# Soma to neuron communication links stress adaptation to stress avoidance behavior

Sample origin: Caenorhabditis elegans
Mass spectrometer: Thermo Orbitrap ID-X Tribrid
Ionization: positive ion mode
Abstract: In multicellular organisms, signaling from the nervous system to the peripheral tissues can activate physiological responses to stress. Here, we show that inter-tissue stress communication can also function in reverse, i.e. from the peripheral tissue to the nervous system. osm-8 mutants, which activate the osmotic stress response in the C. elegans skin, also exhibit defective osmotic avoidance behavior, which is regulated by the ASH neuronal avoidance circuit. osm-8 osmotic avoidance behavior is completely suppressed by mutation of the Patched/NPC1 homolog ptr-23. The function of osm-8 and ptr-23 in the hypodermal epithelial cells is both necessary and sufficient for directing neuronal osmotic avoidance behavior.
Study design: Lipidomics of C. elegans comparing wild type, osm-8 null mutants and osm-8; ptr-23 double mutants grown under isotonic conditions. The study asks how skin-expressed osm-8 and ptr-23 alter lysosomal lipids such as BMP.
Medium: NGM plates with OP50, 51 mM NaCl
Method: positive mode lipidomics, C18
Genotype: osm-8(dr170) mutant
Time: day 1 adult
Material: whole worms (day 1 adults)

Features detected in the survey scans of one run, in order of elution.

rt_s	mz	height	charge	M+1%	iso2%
60	306.2062	4.8e5	-	-	-
60	621.3720	4.6e5	1	44	-
60	698.3896	3.7e5	-	-	-
60	325.2372	3.6e5	-	-	-
60	257.2110	3.2e5	-	-	-
60	428.2274	2.6e5	-	-	-
60	355.2843	1.8e5	-	-	-
60	353.2318	1.5e5	-	-	-
60	382.2585	1.5e5	-	-	-
60	312.2533	1.5e5	-	-	-
60	273.2059	1.4e5	-	-	-
60	464.2849	1.4e5	-	-	-
62	419.3012	6.0e5	-	-	-
62	267.1953	4.7e5	-	-	-
62	295.1539	4.4e5	-	-	-
62	299.1852	3.9e5	-	-	-
62	340.2116	3.7e5	-	-	-
62	699.4066	3.4e5	-	-	-
62	339.2528	3.3e5	-	-	-
62	293.2110	3.2e5	-	-	-
62	287.1751	2.9e5	-	-	-
62	313.2372	2.9e5	-	-	-
62	337.2371	2.8e5	-	-	-
62	701.3797	2.3e5	-	-	-
62	337.2737	2.1e5	-	-	-
62	263.1641	1.9e5	-	-	-
62	462.2420	1.8e5	-	-	-
62	315.1800	1.7e5	-	-	-
63	398.2409	7.6e5	1	24	-
63	452.2254	5.6e5	-	-	-
63	317.1358	5.5e5	-	-	-
63	366.2484	5.3e5	-	-	-
63	281.2110	4.4e5	-	-	-
63	328.2844	4.3e5	-	-	-
63	435.3331	4.2e5	-	-	-
63	321.2422	3.9e5	-	-	-
63	324.3259	2.8e5	-	-	-
63	339.2163	2.3e5	-	-	-
63	533.1476	2.2e5	-	-	-
63	313.2008	2.1e5	-	-	-
